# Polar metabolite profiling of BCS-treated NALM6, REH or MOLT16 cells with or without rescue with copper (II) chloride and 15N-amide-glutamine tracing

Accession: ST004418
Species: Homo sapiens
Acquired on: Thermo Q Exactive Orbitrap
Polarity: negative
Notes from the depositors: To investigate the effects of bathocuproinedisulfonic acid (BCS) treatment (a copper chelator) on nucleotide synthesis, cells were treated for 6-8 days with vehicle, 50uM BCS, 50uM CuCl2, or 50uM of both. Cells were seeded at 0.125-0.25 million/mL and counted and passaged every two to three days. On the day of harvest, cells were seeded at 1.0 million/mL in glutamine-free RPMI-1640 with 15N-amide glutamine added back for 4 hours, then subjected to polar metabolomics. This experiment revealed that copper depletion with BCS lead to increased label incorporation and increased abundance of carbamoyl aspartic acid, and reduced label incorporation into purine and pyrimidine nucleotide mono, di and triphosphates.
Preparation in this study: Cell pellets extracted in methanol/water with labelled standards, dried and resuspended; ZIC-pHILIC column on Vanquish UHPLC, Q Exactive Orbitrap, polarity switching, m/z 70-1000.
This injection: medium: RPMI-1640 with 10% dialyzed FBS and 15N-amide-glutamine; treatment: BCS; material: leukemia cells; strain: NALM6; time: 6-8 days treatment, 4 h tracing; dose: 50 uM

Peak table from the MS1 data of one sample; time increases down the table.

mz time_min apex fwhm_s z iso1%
75.009 8.32 2.6e6 4 - -
98.967 8.32 2.1e6 4 - -
104.008 8.32 2.0e6 9 - -
329.073 8.32 1.9e6 3 1 11
99.009 8.32 1.6e6 4 - -
87.009 8.32 1.5e6 7 - -
208.987 8.32 1.4e6 6 - -
228.994 8.32 1.4e6 3 - -
89.025 8.32 1.3e6 12 - -
88.041 8.32 1.3e6 10 - -
117.021 8.32 1.2e6 16 - -
71.014 8.32 1.1e6 10 - -
271.068 8.32 8.9e5 4 - -
218.031 8.32 8.7e5 9 - -
161.011 8.32 8.5e5 9 - -
119.037 8.32 6.0e5 10 - -
128.001 8.32 5.8e5 9 - -
189.005 8.32 5.8e5 10 - -
105.009 8.32 4.7e5 9 - -
226.013 8.32 4.3e5 3 - -
88.988 8.32 4.1e5 10 - -
210.984 8.32 4.1e5 4 - -
153.032 8.32 3.9e5 24 - -
238.979 8.32 3.6e5 6 - -
103.032 8.32 2.9e5 4 - -
370.064 8.32 2.9e5 4 - -
354.068 8.32 2.8e5 6 - -
353.037 8.32 2.5e5 4 - -
102.977 8.32 2.3e5 9 - -
72.993 8.32 2.2e5 10 - -
202.037 8.32 2.2e5 9 - -
255.234 8.34 8.4e5 3 1 15
321.045 8.34 4.2e5 11 - -
283.265 8.34 3.9e5 6 1 24
219.176 8.34 1.7e5 6 - -
135.074 8.39 4.3e5 9 - -
293.050 8.39 2.1e5 10 - -
355.052 8.41 2.1e6 3 1 18
228.994 8.41 1.8e6 6 1 6
299.062 8.41 1.7e6 3 - -
99.009 8.41 1.7e6 6 - -
163.019 8.41 1.1e6 4 - -
163.033 8.41 9.4e5 6 - -
104.008 8.41 9.4e5 4 - -
210.984 8.41 8.5e5 9 - -
218.032 8.41 6.8e5 6 - -
226.013 8.41 6.4e5 3 - -
271.068 8.41 6.0e5 3 - -
118.016 8.41 5.6e5 7 - -
162.971 8.41 5.6e5 6 - -
163.032 8.41 5.5e5 6 - -
189.005 8.41 4.8e5 7 - -
112.990 8.41 4.3e5 4 - -
163.083 8.41 3.4e5 6 - -
354.068 8.41 3.4e5 4 - -
106.997 8.41 3.3e5 4 - -
72.993 8.41 2.1e5 7 - -
158.995 8.44 5.1e5 6 - -
106.042 8.44 2.2e5 7 - -
182.011 8.46 2.5e6 15 - -
317.033 8.46 2.4e6 3 - -
87.009 8.46 2.3e6 7 - -
308.067 8.46 2.1e6 3 - -
362.042 8.46 1.9e6 3 - -
336.063 8.46 1.8e6 3 - -
197.809 8.46 1.7e6 6 - -
345.028 8.46 1.6e6 3 - -
145.008 8.46 1.6e6 12 - -
291.053 8.46 1.4e6 4 - -
195.812 8.46 1.3e6 6 - -
323.043 8.46 1.3e6 3 - -
353.054 8.46 1.0e6 3 - -
341.019 8.46 1.0e6 3 - -
199.806 8.46 1.0e6 4 - -
229.977 8.46 1.0e6 3 - -
174.042 8.46 1.0e6 15 - -
365.053 8.46 9.1e5 3 1 15
362.054 8.46 8.8e5 3 - -
288.041 8.46 8.6e5 3 - -
381.049 8.46 8.2e5 3 - -
277.038 8.46 7.8e5 4 - -
276.988 8.46 7.4e5 3 - -
305.033 8.46 6.8e5 3 - -
316.036 8.46 6.5e5 3 - -
249.043 8.46 6.4e5 4 - -
339.074 8.46 6.4e5 4 - -
262.063 8.46 6.0e5 3 1 22
350.054 8.46 5.9e5 4 - -
291.073 8.46 5.8e5 3 1 5
380.986 8.46 5.3e5 3 - -
277.057 8.46 5.3e5 3 - -
228.001 8.46 5.2e5 3 - -
239.004 8.46 5.2e5 4 - -
249.026 8.46 5.0e5 3 - -
259.046 8.46 4.6e5 3 - -
124.990 8.46 4.5e5 4 - -
305.016 8.46 4.3e5 3 1 4
333.028 8.46 4.2e5 4 - -
161.028 8.46 3.2e5 6 - -
343.052 8.46 3.1e5 6 - -
238.979 8.46 3.0e5 4 - -
347.043 8.46 2.9e5 4 - -
348.058 8.46 2.7e5 4 - -
290.057 8.46 2.7e5 4 - -
361.058 8.46 2.6e5 3 - -
377.053 8.46 2.5e5 4 - -
247.027 8.46 2.5e5 4 - -
349.058 8.46 2.4e5 4 - -
333.063 8.46 2.3e5 4 - -
380.052 8.46 2.3e5 3 - -
290.069 8.46 2.3e5 4 - -
276.073 8.46 2.2e5 4 - -
232.047 8.46 2.1e5 4 - -
185.988 8.46 2.1e5 6 - -
126.021 8.46 2.0e5 15 - -
321.028 8.46 2.0e5 4 - -
276.041 8.46 1.9e5 4 - -
479.086 8.46 1.8e5 4 - -
318.064 8.46 1.8e5 4 1 8
266.999 8.46 1.8e5 4 - -
331.068 8.46 1.7e5 4 - -
448.079 8.46 1.7e5 6 - -
189.042 8.46 1.7e5 9 - -
319.031 8.46 1.6e5 7 - -
382.966 8.46 1.6e5 4 - -
200.999 8.46 1.6e5 9 - -
184.026 8.46 1.6e5 6 - -
437.075 8.46 1.5e5 4 - -
352.070 8.46 1.5e5 4 - -
99.009 8.49 1.4e6 6 - -
88.041 8.49 1.4e6 9 - -
105.020 8.49 1.2e6 9 - -
160.026 8.49 7.0e5 19 - -
118.053 8.49 5.8e5 10 - -
336.058 8.49 5.7e5 6 - -
112.990 8.49 4.6e5 9 - -
155.001 8.49 4.2e5 7 - -
83.025 8.49 4.1e5 7 - -
178.993 8.49 3.2e5 4 - -
74.025 8.49 2.9e5 7 - -
86.025 8.49 2.6e5 7 - -
247.064 8.49 2.5e5 3 - -
73.030 8.49 2.0e5 6 - -
95.980 8.49 1.7e5 7 - -
144.969 8.54 2.3e6 6 - -
351.038 8.54 1.7e6 6 1 11
288.041 8.54 1.2e6 6 - -
316.036 8.54 9.8e5 6 - -
362.054 8.54 8.0e5 5 1 21
375.998 8.54 6.2e5 6 1 38
313.018 8.54 5.6e5 9 1 21
358.040 8.54 4.4e5 6 - -
378.049 8.54 4.0e5 7 - -
322.047 8.54 3.4e5 5 - -
119.037 8.54 3.3e5 24 - -
297.006 8.54 2.9e5 6 - -
403.061 8.54 2.5e5 6 - -
286.058 8.54 2.5e5 13 - -
302.052 8.54 2.5e5 6 - -
477.070 8.54 2.4e5 4 - -
331.029 8.54 1.9e5 13 - -
347.043 8.54 1.9e5 7 - -
625.950 8.54 1.7e5 4 - -
318.064 8.54 1.6e5 4 - -
367.015 8.54 1.6e5 4 - -
323.043 8.56 9.1e5 7 1 14
362.042 8.56 2.7e6 6 - -
257.982 8.56 1.7e6 3 1 17
245.972 8.56 1.2e6 3 - -
276.988 8.56 7.9e5 4 - -
127.005 8.56 7.5e5 15 - -
308.982 8.56 7.0e5 4 1 9
319.048 8.56 6.4e5 6 1 19
344.044 8.56 6.3e5 4 - -
586.993 8.56 6.3e5 4 - -
277.944 8.56 6.1e5 3 - -
202.974 8.56 5.4e5 9 - -
333.028 8.56 5.2e5 6 - -
247.047 8.56 5.0e5 6 - -
200.021 8.56 4.7e5 10 - -
406.044 8.56 4.7e5 5 - -
389.054 8.56 4.1e5 6 - -
189.023 8.56 4.1e5 6 - -
410.960 8.56 3.5e5 3 - -
261.949 8.56 3.4e5 4 - -
350.042 8.56 3.3e5 7 - -
86.001 8.56 3.0e5 7 - -
540.988 8.56 2.8e5 4 - -
261.967 8.56 2.5e5 4 - -
435.059 8.56 2.3e5 9 - -
377.053 8.56 2.0e5 4 - -
407.064 8.56 2.0e5 5 - -
408.060 8.56 1.8e5 6 - -
491.049 8.56 1.7e5 3 - -
382.052 8.56 1.6e5 4 - -
343.047 8.56 1.5e5 3 - -
71.014 8.59 2.7e6 6 - -
379.033 8.59 2.0e6 4 1 14
344.031 8.59 1.6e6 5 - -
365.054 8.59 1.1e6 5 - -
390.049 8.59 9.8e5 5 - -
298.026 8.59 9.2e5 6 - -
409.044 8.59 7.1e5 4 1 13
249.026 8.59 5.8e5 6 - -
235.047 8.59 5.7e5 6 - -
316.068 8.59 5.7e5 6 1 14
378.037 8.59 5.6e5 4 - -
222.993 8.59 5.0e5 6 - -
361.023 8.59 3.7e5 9 - -
301.038 8.59 3.4e5 7 - -
244.047 8.59 2.8e5 9 - -
445.044 8.59 2.4e5 6 - -
360.039 8.59 2.2e5 6 1 27
320.063 8.59 2.2e5 6 - -
375.038 8.59 2.0e5 6 - -
423.006 8.59 1.9e5 6 - -
312.011 8.59 1.8e5 4 - -
144.008 8.61 2.1e6 12 - -
140.985 8.61 5.8e5 12 - -
83.014 8.61 3.7e5 24 - -
390.037 8.64 2.3e6 4 - -
144.997 8.64 5.8e5 10 - -
405.030 8.64 3.7e5 6 - -
308.099 8.64 2.6e5 6 - -
281.028 8.64 2.3e5 4 - -
297.023 8.64 2.1e5 6 - -
353.073 8.64 1.7e5 10 - -
350.976 8.66 2.3e5 3 - -
217.031 8.66 2.0e5 10 - -
88.004 8.69 1.5e6 13 - -
99.009 8.71 2.6e6 6 - -
309.047 8.71 2.4e6 6 1 12
105.020 8.71 2.0e6 7 - -
214.997 8.71 1.9e6 6 - -
71.014 8.71 1.8e6 9 - -
216.994 8.71 5.2e5 7 - -
215.033 8.71 5.0e5 13 - -
145.004 8.71 4.9e5 4 - -
145.031 8.71 3.9e5 6 - -
218.031 8.71 3.9e5 6 - -
196.987 8.71 3.4e5 6 - -
158.995 8.71 2.6e5 13 - -
128.001 8.71 2.0e5 6 - -
339.047 8.71 2.0e5 6 - -
72.993 8.71 1.9e5 7 - -
101.025 8.74 1.1e6 9 - -
210.984 8.74 9.2e5 12 - -
89.025 8.74 9.0e5 7 - -
133.016 8.74 8.7e5 7 - -
112.990 8.74 8.4e5 7 - -
117.021 8.74 8.1e5 12 - -
118.053 8.74 8.1e5 7 - -
209.031 8.74 7.7e5 7 - -
85.030 8.74 7.5e5 12 - -
281.052 8.74 7.3e5 6 1 13
226.013 8.74 7.0e5 7 - -
179.021 8.74 5.9e5 7 - -
75.009 8.74 5.2e5 13 - -
307.031 8.74 4.9e5 4 1 7
325.042 8.74 4.0e5 4 - -
371.047 8.74 3.7e5 6 1 14
130.064 8.74 3.6e5 6 - -
319.031 8.74 3.1e5 4 - -
123.063 8.74 3.1e5 9 - -
189.005 8.74 2.9e5 7 - -
134.047 8.74 2.7e5 7 - -
102.020 8.74 2.5e5 7 - -
76.970 8.74 2.5e5 7 - -
74.025 8.74 2.3e5 9 - -
228.010 8.74 2.2e5 6 - -
174.014 8.74 1.7e5 9 - -
257.982 8.76 2.3e6 4 1 12
201.053 8.76 2.1e6 13 1 7
231.063 8.76 1.7e6 9 1 8
242.081 8.76 1.6e6 10 1 6
364.058 8.76 1.5e6 4 - -
292.073 8.76 1.1e6 10 1 6
261.062 8.76 6.5e5 17 - -
139.986 8.76 5.8e5 13 - -
323.062 8.76 5.6e5 13 1 13
231.052 8.76 5.4e5 4 1 7
305.052 8.76 4.9e5 12 - -
199.806 8.76 4.6e5 16 - -
234.063 8.76 3.6e5 12 1 13
423.090 8.76 2.3e5 6 1 9
165.021 8.76 2.2e5 4 - -
144.004 8.76 2.0e5 9 - -
229.987 8.76 1.9e5 4 - -
162.841 8.76 1.8e5 10 - -
141.032 8.78 4.4e5 10 - -
664.119 8.83 1.6e6 9 1 29
318.096 8.83 8.9e5 13 - -
256.096 8.83 8.2e5 9 1 3
422.144 8.83 5.6e5 7 1 11
353.070 8.83 4.3e5 7 - -
439.149 8.83 4.0e5 10 1 20
331.556 8.83 3.8e5 11 - -
261.967 8.83 3.5e5 2 - -
402.118 8.83 2.8e5 12 - -
246.976 8.83 2.5e5 4 - -
333.045 8.83 2.5e5 11 - -
375.087 8.83 2.3e5 10 1 34
448.123 8.83 2.0e5 8 1 37
391.089 8.83 1.8e5 12 - -
333.068 8.83 1.6e5 6 - -
334.047 8.86 2.8e6 2 - -
171.008 8.86 1.9e6 13 - -
351.038 8.86 1.4e6 4 1 10
130.053 8.86 1.2e6 12 - -
362.042 8.86 1.0e6 3 - -
381.049 8.86 5.1e5 3 - -
306.052 8.86 4.5e5 4 - -
211.002 8.86 3.6e5 12 - -
350.042 8.86 3.3e5 3 - -
291.054 8.86 2.8e5 3 - -
350.054 8.86 2.5e5 3 1 27
189.022 8.86 2.5e5 4 - -
176.029 8.86 2.2e5 7 - -
333.028 8.86 2.2e5 4 - -
362.054 8.86 2.0e5 3 - -
378.049 8.86 1.9e5 4 - -
323.043 8.86 1.8e5 4 - -
291.084 8.86 1.8e5 4 - -
379.069 8.86 1.6e5 6 - -
364.991 8.88 1.3e6 3 1 22
426.938 8.88 1.0e6 3 1 15
410.960 8.88 9.6e5 3 1 14
641.944 8.88 5.1e5 3 - -
277.944 8.88 4.9e5 3 - -
380.065 8.88 4.6e5 4 1 17
625.950 8.88 4.5e5 4 - -
279.053 8.88 3.7e5 4 - -
593.961 8.88 3.6e5 3 - -
303.975 8.88 3.1e5 3 - -
275.014 8.88 2.7e5 4 - -
365.975 8.88 2.6e5 3 - -
380.986 8.88 2.5e5 3 - -
586.993 8.88 2.4e5 3 - -
261.949 8.88 2.0e5 3 - -
394.760 8.88 2.0e5 4 - -
540.987 8.88 1.9e5 3 - -
416.948 8.88 1.8e5 3 - -
138.021 8.88 2.5e6 12 - -
87.009 8.88 2.2e6 6 - -
169.993 8.88 2.2e6 6 - -
229.987 8.88 1.7e6 3 - -
276.988 8.88 1.6e6 3 - -
353.054 8.88 1.6e6 10 1 9
124.000 8.88 1.3e6 6 - -
336.063 8.88 8.1e5 7 - -
195.052 8.88 8.1e5 13 - -
350.976 8.88 7.9e5 3 1 17
308.068 8.88 7.8e5 7 - -
260.994 8.88 7.3e5 3 - -
371.020 8.88 7.0e5 11 1 20
291.073 8.88 6.8e5 16 - -
181.993 8.88 6.1e5 6 - -
138.004 8.88 5.2e5 4 - -
122.993 8.88 5.1e5 6 - -
197.023 8.88 4.8e5 10 - -
273.977 8.88 4.6e5 3 - -
145.063 8.88 4.6e5 9 - -
269.015 8.88 4.2e5 8 - -
275.980 8.88 4.1e5 3 - -
125.026 8.88 4.1e5 15 - -
191.038 8.88 4.0e5 7 - -
262.057 8.88 3.8e5 16 1 25
352.057 8.88 3.7e5 5 - -
277.057 8.88 3.2e5 12 - -
143.109 8.88 2.9e5 25 - -
369.085 8.88 2.9e5 7 - -
151.982 8.88 2.5e5 4 - -
321.986 8.88 2.4e5 4 - -
261.981 8.88 2.4e5 3 - -
152.997 8.88 2.3e5 15 - -
187.023 8.88 2.2e5 9 - -
409.100 8.88 2.2e5 12 - -
155.037 8.88 2.1e5 15 - -
122.026 8.88 2.1e5 21 - -
215.057 8.88 2.1e5 15 - -
142.016 8.88 2.1e5 21 - -
318.052 8.88 2.1e5 7 - -
395.178 8.88 2.1e5 4 - -
284.042 8.88 2.1e5 7 - -
366.970 8.88 2.0e5 3 - -
201.983 8.88 2.0e5 6 - -
183.014 8.88 2.0e5 6 - -
98.743 8.88 2.0e5 4 - -
166.016 8.88 1.9e5 15 - -
153.032 8.88 1.8e5 18 - -
201.042 8.88 1.8e5 16 - -
233.067 8.88 1.8e5 16 - -
274.001 8.88 1.8e5 3 - -
143.037 8.88 1.8e5 13 - -
238.979 8.88 1.7e5 7 - -
136.042 8.88 1.7e5 25 - -
135.988 8.88 1.6e5 4 - -
109.042 8.88 1.6e5 7 - -
99.009 8.91 2.3e6 6 - -
111.010 8.91 1.2e6 7 - -
